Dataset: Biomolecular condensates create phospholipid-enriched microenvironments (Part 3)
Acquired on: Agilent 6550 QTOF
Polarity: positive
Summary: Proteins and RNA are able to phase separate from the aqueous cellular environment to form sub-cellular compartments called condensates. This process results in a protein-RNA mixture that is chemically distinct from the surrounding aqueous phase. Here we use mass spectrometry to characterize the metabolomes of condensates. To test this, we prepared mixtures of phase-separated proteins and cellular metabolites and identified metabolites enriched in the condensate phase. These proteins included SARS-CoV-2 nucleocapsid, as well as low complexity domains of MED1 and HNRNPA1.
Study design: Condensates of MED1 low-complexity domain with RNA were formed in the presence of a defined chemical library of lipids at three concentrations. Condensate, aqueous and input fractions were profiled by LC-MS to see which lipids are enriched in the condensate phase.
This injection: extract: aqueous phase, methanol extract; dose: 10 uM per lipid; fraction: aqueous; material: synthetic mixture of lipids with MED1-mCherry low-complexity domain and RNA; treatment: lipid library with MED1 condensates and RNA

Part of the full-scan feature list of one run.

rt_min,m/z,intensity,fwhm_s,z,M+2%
1.95,279.227,1.5e4,22,-,-
1.95,197.149,1.4e4,12,-,-
1.95,181.044,1.4e4,17,-,-
1.95,300.252,1.4e4,29,-,-
1.95,121.048,1.4e4,37,-,-
1.95,376.201,1.3e4,9,-,-
1.95,182.076,1.3e4,13,-,-
1.95,240.191,1.3e4,13,-,-
1.95,301.200,1.3e4,15,-,-
1.95,256.258,1.2e4,10,-,-
1.95,370.328,1.2e4,6,-,-
1.95,213.109,1.2e4,18,-,-
1.95,235.126,1.2e4,15,-,-
1.95,111.078,1.2e4,38,-,-
1.95,259.189,1.2e4,29,-,-
1.95,171.098,1.2e4,18,-,-
1.95,121.059,1.2e4,18,-,-
1.95,363.359,1.2e4,37,-,-
1.95,283.185,1.1e4,17,-,-
1.95,308.116,1.1e4,6,-,-
1.95,322.291,1.1e4,26,-,-
1.95,269.172,1.1e4,26,-,-
1.95,109.061,1.1e4,19,-,-
1.95,145.092,1.0e4,12,-,-
1.95,304.172,1.0e4,28,-,-
1.95,121.097,1.0e4,24,-,-
1.95,151.108,9.6e3,32,-,-
1.95,331.204,9.2e3,9,-,-
1.95,119.081,9.1e3,18,-,-
1.95,326.246,9.0e3,6,-,-
1.95,320.165,9.0e3,11,-,-
1.95,242.210,9.0e3,6,-,-
1.95,275.252,8.9e3,5,-,-
1.95,283.151,8.7e3,10,-,-
1.95,300.216,8.1e3,25,-,-
1.97,266.172,1.7e4,9,-,-
1.97,355.238,1.2e4,10,-,-
1.97,257.100,1.2e4,10,-,-
1.97,281.169,1.2e4,13,-,-
1.97,386.325,1.1e4,34,-,-
1.97,492.387,1.1e4,9,-,-
1.99,238.141,5.3e4,35,-,-
1.99,227.176,4.5e4,10,-,-
1.99,149.019,4.0e4,15,-,-
1.99,225.145,3.8e4,31,-,-
1.99,353.229,3.5e4,24,-,-
1.99,255.191,3.4e4,25,-,-
1.99,269.243,3.4e4,22,-,-
1.99,227.193,3.3e4,6,-,-
1.99,297.239,3.1e4,26,-,-
1.99,241.177,3.1e4,15,-,-
1.99,313.271,2.8e4,36,-,-
1.99,297.275,2.6e4,24,-,-
1.99,283.223,2.5e4,26,-,-
1.99,89.032,2.4e4,49,-,-
1.99,149.056,2.4e4,21,-,-
1.99,267.191,2.3e4,21,-,-
1.99,211.129,2.0e4,22,-,-
1.99,323.185,2.0e4,40,-,-
1.99,327.286,2.0e4,34,-,-
1.99,308.197,2.0e4,9,-,-
1.99,291.259,1.9e4,24,-,-
1.99,311.292,1.8e4,32,-,-
1.99,327.251,1.8e4,26,-,-
1.99,198.181,1.8e4,18,-,-
1.99,267.155,1.8e4,19,-,-
1.99,307.198,1.7e4,33,-,-
1.99,181.119,1.7e4,25,-,-
1.99,255.121,1.7e4,24,-,-
1.99,280.181,1.7e4,7,-,-
1.99,332.176,1.7e4,10,-,-
1.99,223.163,1.7e4,17,-,-
1.99,339.287,1.7e4,27,-,-
1.99,281.245,1.6e4,33,-,-
1.99,421.332,1.6e4,37,-,-
1.99,210.113,1.5e4,38,-,-
1.99,227.126,1.5e4,37,-,-
1.99,197.115,1.5e4,33,-,-
1.99,195.098,1.4e4,21,-,-
1.99,165.087,1.4e4,32,-,-
1.99,286.236,1.4e4,21,-,-
1.99,330.262,1.4e4,34,-,-
1.99,241.139,1.4e4,17,-,-
1.99,185.113,1.4e4,22,-,-
1.99,211.165,1.3e4,21,-,-
1.99,242.173,1.3e4,12,-,-
1.99,179.103,1.3e4,25,-,-
1.99,329.268,1.3e4,29,-,-
1.99,334.181,1.3e4,15,-,-
1.99,327.078,1.3e4,19,-,-
1.99,239.196,1.3e4,32,-,-
1.99,225.181,1.3e4,31,-,-
1.99,342.298,1.3e4,8,-,-
1.99,115.072,1.2e4,28,-,-
1.99,193.119,1.2e4,31,-,-
1.99,254.208,1.2e4,12,-,-
1.99,249.218,1.2e4,26,-,-
1.99,346.255,1.2e4,26,-,-
1.99,230.134,1.2e4,22,-,-
1.99,288.213,1.2e4,17,-,-
1.99,218.136,1.2e4,24,-,-
1.99,281.204,1.2e4,9,-,-
1.99,360.272,1.1e4,30,-,-
1.99,295.259,1.1e4,26,-,-
1.99,125.092,1.1e4,24,-,-
1.99,383.349,1.1e4,36,-,-
1.99,256.227,1.1e4,22,-,-
1.99,253.139,1.1e4,18,-,-
1.99,200.125,1.1e4,17,-,-
1.99,309.276,1.1e4,32,-,-
1.99,265.247,1.0e4,6,-,-
1.99,305.267,1.0e4,28,-,-
1.99,385.329,1.0e4,32,-,-
1.99,298.193,1.0e4,6,-,-
1.99,139.072,9.8e3,34,-,-
1.99,205.082,9.7e3,34,-,-
1.99,354.333,9.5e3,17,-,-
1.99,118.081,9.2e3,6,-,-
1.99,297.201,8.6e3,9,-,-
1.99,334.148,8.5e3,6,-,-
1.99,306.195,8.2e3,5,-,-
2.00,219.134,3.8e4,33,-,-
2.00,245.189,3.0e4,20,-,-
2.00,169.082,2.8e4,21,-,-
2.00,391.281,2.6e4,25,1,-
2.00,342.188,2.6e4,6,-,-
2.00,313.232,2.6e4,17,-,-
2.00,207.062,2.6e4,35,-,-
2.00,371.312,2.5e4,34,-,-
2.00,285.203,2.5e4,26,-,-
2.00,368.253,2.4e4,33,-,-
2.00,183.098,2.2e4,23,-,-
2.00,342.223,2.1e4,27,-,-
2.00,263.228,2.1e4,15,-,-
2.00,299.220,2.1e4,25,-,-
2.00,109.097,2.0e4,24,-,-
2.00,433.238,2.0e4,13,-,-
2.00,243.154,2.0e4,17,-,-
2.00,346.007,1.9e4,30,-,-
2.00,325.270,1.9e4,35,-,-
2.00,265.176,1.8e4,21,-,-
2.00,258.204,1.7e4,17,-,-
2.00,314.269,1.7e4,36,-,-
2.00,301.234,1.5e4,18,-,-
2.00,199.093,1.5e4,32,-,-
2.00,155.102,1.3e4,19,-,-
2.00,357.298,1.3e4,14,-,-
2.00,369.331,1.3e4,12,-,-
2.00,269.135,1.3e4,22,-,-
2.00,191.101,1.3e4,35,-,-
2.00,265.212,1.2e4,33,-,-
2.00,243.193,1.2e4,32,-,-
2.00,201.108,1.2e4,41,-,-
2.00,344.279,1.2e4,34,-,-
2.00,275.157,1.2e4,15,-,-
2.00,318.151,1.2e4,14,-,-
2.00,308.281,1.1e4,23,-,-
2.00,238.175,1.1e4,25,-,-
2.00,369.299,1.1e4,36,-,-
2.00,332.241,1.1e4,29,-,-
2.00,358.293,1.1e4,22,-,-
2.00,141.088,1.1e4,30,-,-
2.00,181.155,1.0e4,18,-,-
2.00,367.315,1.0e4,6,-,-
2.00,270.209,1.0e4,17,-,-
2.00,427.375,9.8e3,35,-,-
2.00,153.124,9.4e3,23,-,-
2.00,298.274,9.4e3,25,-,-
2.00,283.113,9.4e3,14,-,-
2.00,282.275,9.1e3,17,-,-
2.00,323.293,9.0e3,34,-,-
2.00,381.333,8.8e3,32,-,-
2.00,583.413,8.8e3,34,-,-
2.00,251.126,8.5e3,6,-,-
2.00,344.202,8.3e3,10,-,-
2.00,288.143,8.2e3,13,-,-
2.00,149.091,8.0e3,14,-,-
2.00,246.129,7.2e3,9,-,-
2.02,227.160,4.1e4,24,-,-
2.02,260.159,3.7e4,8,-,-
2.02,746.561,2.8e4,18,1,-
2.02,301.136,2.5e4,16,-,-
2.02,309.168,2.2e4,35,-,-
2.02,253.212,1.9e4,24,-,-
2.02,355.318,1.6e4,36,-,-
2.02,266.169,1.6e4,8,-,-
2.02,135.113,1.6e4,23,-,-
2.02,341.266,1.4e4,17,-,-
2.02,325.307,1.3e4,35,-,-
2.02,473.263,1.3e4,41,-,-
2.02,256.188,1.3e4,12,-,-
2.02,247.090,1.3e4,36,-,-
2.02,353.300,1.3e4,14,-,-
2.02,372.313,1.3e4,36,-,-
2.02,302.194,1.2e4,26,-,-
2.02,265.053,1.2e4,15,-,-
2.02,185.076,1.1e4,20,-,-
2.02,419.227,1.1e4,15,-,-
2.02,101.057,1.1e4,37,-,-
2.02,353.337,1.1e4,35,-,-
2.02,402.121,1.0e4,8,-,-
2.02,331.244,1.0e4,12,-,-
2.02,706.451,1.0e4,39,-,-
2.02,397.366,9.7e3,34,-,-
2.02,329.234,9.7e3,13,-,-
2.02,219.168,9.1e3,5,-,-
2.02,438.378,8.6e3,25,-,-
2.02,382.986,8.6e3,28,-,-
2.03,264.140,3.4e4,17,-,-
2.03,436.250,2.6e4,17,-,-
2.03,236.124,2.3e4,36,-,-
2.03,361.217,2.1e4,13,-,-
2.03,186.109,2.0e4,16,-,-
2.03,341.193,1.9e4,35,-,-
2.03,285.130,1.6e4,33,-,-
2.03,267.226,1.5e4,25,-,-
2.03,89.067,1.5e4,25,-,-
2.03,355.283,1.4e4,36,-,-
2.03,252.142,1.3e4,4,-,-
2.03,214.116,1.1e4,7,-,-
2.03,127.072,1.0e4,26,-,-
2.03,411.381,9.4e3,22,-,-
2.03,163.106,7.9e3,6,-,-
2.05,353.304,1.2e4,35,-,-
2.07,230.172,3.6e4,29,-,-
2.07,312.186,3.6e4,17,-,-
2.07,215.124,2.9e4,27,-,-
2.07,312.208,2.7e4,22,-,-
2.07,934.640,1.7e4,42,1,-
2.07,367.989,1.6e4,33,-,-
2.07,249.182,1.6e4,32,-,-
2.07,585.429,1.4e4,41,-,-
2.07,328.285,1.2e4,35,-,-
2.07,207.099,1.0e4,33,-,-
2.07,248.146,1.0e4,17,-,-
2.07,569.434,1.0e4,19,-,-
2.07,357.288,9.7e3,23,-,-
2.07,367.356,9.0e3,30,-,-
2.07,536.413,8.9e3,11,-,-
2.07,660.490,8.0e3,8,-,-
2.07,384.348,7.1e3,28,-,-
2.08,212.161,4.7e4,30,-,-
2.08,276.192,3.8e4,38,-,-
2.08,317.054,2.9e4,28,-,-
2.08,114.088,2.6e4,20,-,-
2.08,206.099,1.5e4,21,-,-
2.08,243.119,1.5e4,34,-,-
2.08,252.114,1.3e4,22,-,-
2.08,634.450,1.2e4,19,-,-
2.08,318.084,9.5e3,33,-,-
2.08,298.199,9.2e3,14,-,-
2.08,247.113,9.2e3,10,-,-
2.08,369.251,9.1e3,28,-,-
2.08,307.259,7.6e3,20,-,-
2.08,312.252,6.8e3,10,-,-
2.10,154.084,5.2e4,51,-,-
2.10,354.283,1.3e4,33,-,-
2.10,347.202,1.1e4,23,-,-
2.10,262.124,1.1e4,10,-,-
2.10,257.127,1.0e4,8,-,-
2.10,367.319,9.0e3,27,-,-
2.10,224.038,7.8e3,9,-,-
2.10,212.129,7.5e3,6,-,-
2.10,400.343,7.4e3,17,-,-
2.10,269.974,7.2e3,13,-,-
2.12,675.466,3.0e4,48,1,-
2.12,341.302,2.1e4,37,-,-
2.12,794.635,2.0e4,44,-,-
2.12,383.981,2.0e4,32,-,-
2.12,247.154,1.1e4,23,-,-
2.12,355.228,1.0e4,16,-,-
2.12,356.316,1.0e4,37,-,-
2.12,832.634,8.7e3,10,-,-
2.12,278.125,7.6e3,20,-,-
2.12,225.074,7.3e3,11,-,-
2.12,100.073,7.3e3,19,-,-
2.13,262.170,2.3e4,4,-,-
2.13,146.078,2.1e4,13,-,-
2.13,187.093,2.0e4,23,-,-
2.13,280.188,1.5e4,23,-,-
2.13,262.100,1.3e4,17,-,-
2.13,254.137,1.3e4,26,-,-
2.13,732.546,1.1e4,13,-,-
2.13,166.092,8.7e3,10,-,-
2.13,628.497,7.4e3,5,-,-
2.13,329.231,7.2e3,13,-,-
2.15,191.089,1.6e4,22,-,-
2.15,615.485,1.2e4,25,-,-
2.15,277.247,1.1e4,7,-,-
2.15,356.262,9.7e3,8,-,-
2.15,201.075,8.2e3,9,-,-
2.15,123.114,7.8e3,14,-,-
2.15,728.587,7.4e3,9,-,-
2.17,221.082,2.8e4,17,-,-
2.17,287.122,1.6e4,15,-,-
2.17,242.176,1.1e4,9,-,-
2.17,572.436,1.1e4,25,-,-
2.17,218.103,1.1e4,20,-,-
2.17,414.290,9.4e3,33,-,-
2.17,604.470,8.3e3,31,-,-
2.18,432.134,2.6e4,34,-,-
2.18,140.010,1.8e4,13,-,-
2.18,678.477,1.3e4,25,-,-
2.18,233.135,1.1e4,25,-,-
2.18,370.293,8.1e3,16,-,-
2.18,203.071,7.0e3,4,-,-
2.20,280.099,1.8e4,24,-,-
2.20,331.276,9.6e3,5,-,-
2.20,905.696,7.9e3,10,-,-
2.20,202.141,7.6e3,12,-,-
2.20,284.227,6.6e3,9,-,-
2.22,241.183,2.8e4,6,-,-
2.22,202.105,2.0e4,16,-,-
2.22,224.161,1.9e4,32,-,-
2.22,176.089,1.3e4,16,-,-
2.22,261.159,7.7e3,14,-,-
2.23,168.099,5.3e4,8,-,-
2.23,249.097,1.7e4,11,-,-
2.23,241.143,9.9e3,6,-,-
2.23,230.114,9.3e3,11,-,-
2.25,158.081,2.3e4,19,-,-
2.25,904.693,1.3e4,19,-,-
2.25,284.134,1.1e4,16,-,-
2.25,253.130,8.6e3,14,-,-
2.27,216.156,1.3e4,32,-,-
2.27,243.123,1.0e4,19,-,-
2.27,213.112,8.9e3,12,-,-
2.27,235.130,8.5e3,13,-,-
2.27,301.205,8.4e3,17,-,-
2.27,228.133,8.2e3,6,-,-
2.27,229.184,8.0e3,9,-,-
2.27,232.158,7.2e3,11,-,-
2.27,252.239,6.7e3,8,-,-
2.28,790.587,2.2e4,21,1,-
2.28,313.982,1.8e4,13,-,-
2.28,292.137,1.7e4,8,-,-
2.28,263.225,1.5e4,11,-,-
2.28,462.226,1.4e4,16,-,-
2.28,281.198,1.3e4,14,-,-
2.28,659.511,1.3e4,32,-,-
2.28,772.612,1.1e4,18,-,-
2.28,301.238,1.0e4,18,-,-
2.28,373.948,8.9e3,13,-,-
2.28,133.098,8.6e3,36,-,-
2.28,71.035,7.5e3,22,-,-
2.28,174.076,6.8e3,13,-,-
2.28,296.200,6.2e3,8,-,-
2.30,172.095,3.6e4,16,-,-
2.30,241.179,1.9e4,18,-,-
2.30,188.091,1.1e4,17,-,-
2.30,417.960,9.8e3,17,-,-
2.30,262.129,9.0e3,11,-,-
2.30,229.177,6.9e3,8,-,-
2.30,309.239,6.6e3,13,-,-
2.30,672.525,6.1e3,9,-,-
2.30,440.442,6.0e3,13,-,-
2.30,198.112,5.9e3,16,-,-
2.32,550.627,1.6e4,8,-,-
2.32,644.493,1.3e4,31,-,-
2.32,233.189,9.3e3,16,-,-
2.32,343.248,7.5e3,6,-,-
2.32,273.207,7.0e3,10,-,-
2.32,252.157,6.5e3,15,-,-
2.33,222.145,2.2e4,27,-,-
2.33,522.596,1.8e4,9,1,-
2.33,224.164,1.6e4,8,-,-
2.33,372.347,1.4e4,10,-,-
2.33,722.505,1.2e4,32,-,-
2.33,171.064,9.5e3,13,-,-
2.33,922.010,8.7e3,37,-,-
2.33,173.089,8.6e3,8,-,-
2.33,295.972,8.6e3,7,-,-
2.33,241.145,8.0e3,15,-,-
2.33,138.090,7.1e3,12,-,-
2.33,256.154,6.5e3,9,-,-
2.33,446.233,6.3e3,5,-,-
2.35,234.184,2.6e4,12,-,-
2.35,494.564,1.9e4,9,1,-
2.35,305.301,1.1e4,10,-,-
2.35,554.439,9.2e3,4,-,-
2.35,352.310,8.9e3,6,-,-
2.35,268.013,8.5e3,24,-,-
2.35,231.122,8.2e3,17,-,-
2.37,538.443,3.0e4,7,1,-
2.37,288.179,2.5e4,12,-,-
2.37,35.058,1.4e4,25,-,-
2.37,374.376,1.3e4,15,-,-
2.37,344.321,1.3e4,9,-,-
2.37,536.575,8.4e3,6,-,-
2.37,279.223,8.0e3,8,-,-
2.37,876.661,6.7e3,6,-,-
2.37,230.139,6.5e3,5,-,-
2.37,496.506,6.4e3,14,-,-
2.38,318.314,3.7e4,14,-,-
2.38,216.159,1.3e4,13,-,-
2.38,314.096,1.1e4,11,-,-
2.38,438.502,1.0e4,5,-,-
2.38,265.184,1.0e4,10,-,-
2.38,402.407,7.2e3,10,-,-
2.38,468.473,7.2e3,20,-,-
